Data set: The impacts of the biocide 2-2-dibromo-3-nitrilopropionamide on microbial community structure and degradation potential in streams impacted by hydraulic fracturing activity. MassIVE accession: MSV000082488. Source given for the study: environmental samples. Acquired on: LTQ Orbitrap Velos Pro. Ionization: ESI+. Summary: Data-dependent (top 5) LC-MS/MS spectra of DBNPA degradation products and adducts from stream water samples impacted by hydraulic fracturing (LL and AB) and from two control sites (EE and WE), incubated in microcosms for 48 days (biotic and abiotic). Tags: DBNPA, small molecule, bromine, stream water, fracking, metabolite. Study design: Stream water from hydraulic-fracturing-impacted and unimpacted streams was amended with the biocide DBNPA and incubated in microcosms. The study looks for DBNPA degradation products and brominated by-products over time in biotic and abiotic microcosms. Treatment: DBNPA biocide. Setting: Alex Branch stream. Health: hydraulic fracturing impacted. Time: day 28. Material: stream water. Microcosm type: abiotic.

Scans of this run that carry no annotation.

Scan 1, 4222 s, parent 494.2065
- Major (above 10% of base peak): 393.085; 449.098; 449.149
- Minor (below 10%): 128.017; 188.133; 191.899; 323.055; 431.250; 449.383; 476.119

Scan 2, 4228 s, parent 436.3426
- Major (above 10% of base peak): 209.165; 210.149; 226.191; 227.195; 336.228; 337.232; 417.322; 418.326; 436.336
- Minor (below 10%): 210.168

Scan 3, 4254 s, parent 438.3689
- Major (above 10% of base peak): 394.140; 394.314; 412.096; 422.114; 422.171
- Minor (below 10%): 202.050; 377.113; 393.311; 411.100; 412.074

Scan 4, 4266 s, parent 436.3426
- Major (above 10% of base peak): 209.165; 210.149; 226.191; 227.195; 336.228; 337.232; 417.322; 418.326; 436.336
- Minor (below 10%): 210.168

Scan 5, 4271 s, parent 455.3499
- Major (above 10% of base peak): 209.165; 210.168; 337.232; 436.336; 437.339; 455.350
- Minor (below 10%): 226.191; 227.195; 336.229; 338.234

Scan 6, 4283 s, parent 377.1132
- Major (above 10% of base peak): 321.051; 331.071; 349.082; 377.113
- Minor (below 10%): 303.040

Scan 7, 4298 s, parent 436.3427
- Major (above 10% of base peak): 209.165; 210.149; 226.191; 227.195; 336.228; 337.232; 417.322; 418.326; 436.336
- Minor (below 10%): 210.168

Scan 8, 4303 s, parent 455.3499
- Major (above 10% of base peak): 209.165; 210.168; 337.232; 436.336; 437.339; 455.350
- Minor (below 10%): 226.191; 227.195; 336.228; 338.234

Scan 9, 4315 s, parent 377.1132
- Major (above 10% of base peak): 321.051; 331.071; 349.082; 377.113
- Minor (below 10%): 303.040

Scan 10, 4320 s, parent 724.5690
- Major (above 10% of base peak): 505.105; 506.108; 523.116; 524.119
- Minor (below 10%): 225.796; 255.893; 453.333; 616.176; 660.563; 706.205

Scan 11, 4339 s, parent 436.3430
- Major (above 10% of base peak): 209.165; 210.149; 226.191; 227.195; 336.228; 337.232; 417.322; 418.326
- Minor (below 10%): 210.168; 211.152

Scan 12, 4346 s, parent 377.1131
- Major (above 10% of base peak): 321.051; 331.071; 349.082; 377.113
- Minor (below 10%): 303.040

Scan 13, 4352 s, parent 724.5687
- Major (above 10% of base peak): 505.107; 506.109; 523.116; 524.120
- Minor (below 10%): 225.942; 423.325; 472.242; 575.361; 706.206; 711.622

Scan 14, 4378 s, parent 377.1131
- Major (above 10% of base peak): 321.051; 331.071; 349.082; 377.113
- Minor (below 10%): 303.040

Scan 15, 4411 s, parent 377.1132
- Major (above 10% of base peak): 321.051; 331.071; 349.082; 377.113
- Minor (below 10%): 303.040

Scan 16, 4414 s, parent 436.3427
- Major (above 10% of base peak): 209.165; 210.149; 226.191; 227.195; 336.228; 337.232; 417.322; 418.326; 436.336
- Minor (below 10%): 210.168

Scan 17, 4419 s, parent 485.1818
- Major (above 10% of base peak): 280.264; 337.214; 423.273; 426.410; 441.108; 453.343; 459.097; 467.359; 468.084; 469.084

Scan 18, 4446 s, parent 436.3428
- Major (above 10% of base peak): 209.165; 210.149; 210.168; 226.191; 227.195; 336.228; 337.232; 417.323; 418.326; 436.336

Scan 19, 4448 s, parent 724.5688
- Major (above 10% of base peak): 505.103; 506.108; 523.115; 524.118
- Minor (below 10%): 322.811; 455.534; 544.377; 588.172; 679.411; 706.212

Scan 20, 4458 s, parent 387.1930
- Major (above 10% of base peak): 331.131; 337.212; 355.223; 369.238
- Minor (below 10%): 369.080

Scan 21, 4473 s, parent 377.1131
- Major (above 10% of base peak): 321.051; 331.071; 349.082; 377.113
- Minor (below 10%): 303.039

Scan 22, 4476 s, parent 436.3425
- Major (above 10% of base peak): 209.165; 210.149; 210.168; 226.191; 227.195; 336.228; 337.232; 417.322; 418.326; 436.336

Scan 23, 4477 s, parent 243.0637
- Major (above 10% of base peak): 169.027; 187.038; 197.033; 197.058; 225.064
- Minor (below 10%): 154.003; 198.054; 215.069; 224.993; 225.977

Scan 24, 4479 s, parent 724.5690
- Major (above 10% of base peak): 505.104; 506.108; 523.114; 524.118
- Minor (below 10%): 220.834; 331.122; 631.215; 697.624; 706.152; 715.234

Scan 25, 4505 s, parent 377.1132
- Major (above 10% of base peak): 321.051; 331.071; 349.082; 377.113
- Minor (below 10%): 303.040

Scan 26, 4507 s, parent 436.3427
- Major (above 10% of base peak): 209.165; 210.149; 226.192; 227.195; 336.228; 337.232; 417.322; 418.326; 436.336
- Minor (below 10%): 210.168

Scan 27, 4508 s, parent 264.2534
- Major (above 10% of base peak): 66.071; 66.881; 90.018; 105.973; 112.143; 165.993; 203.246; 226.781; 237.066; 238.105

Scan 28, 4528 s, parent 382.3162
- Major (above 10% of base peak): 103.075; 175.133; 337.259; 350.066; 364.082
- Minor (below 10%): 115.977; 136.159; 169.986; 283.829; 337.223

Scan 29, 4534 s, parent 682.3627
- Major (above 10% of base peak): 663.508; 664.510
- Minor (below 10%): 337.232; 435.333; 436.337; 437.340; 455.350; 637.306; 645.497; 661.501

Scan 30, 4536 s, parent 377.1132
- Major (above 10% of base peak): 321.051; 331.071; 349.082; 377.113
- Minor (below 10%): 303.040
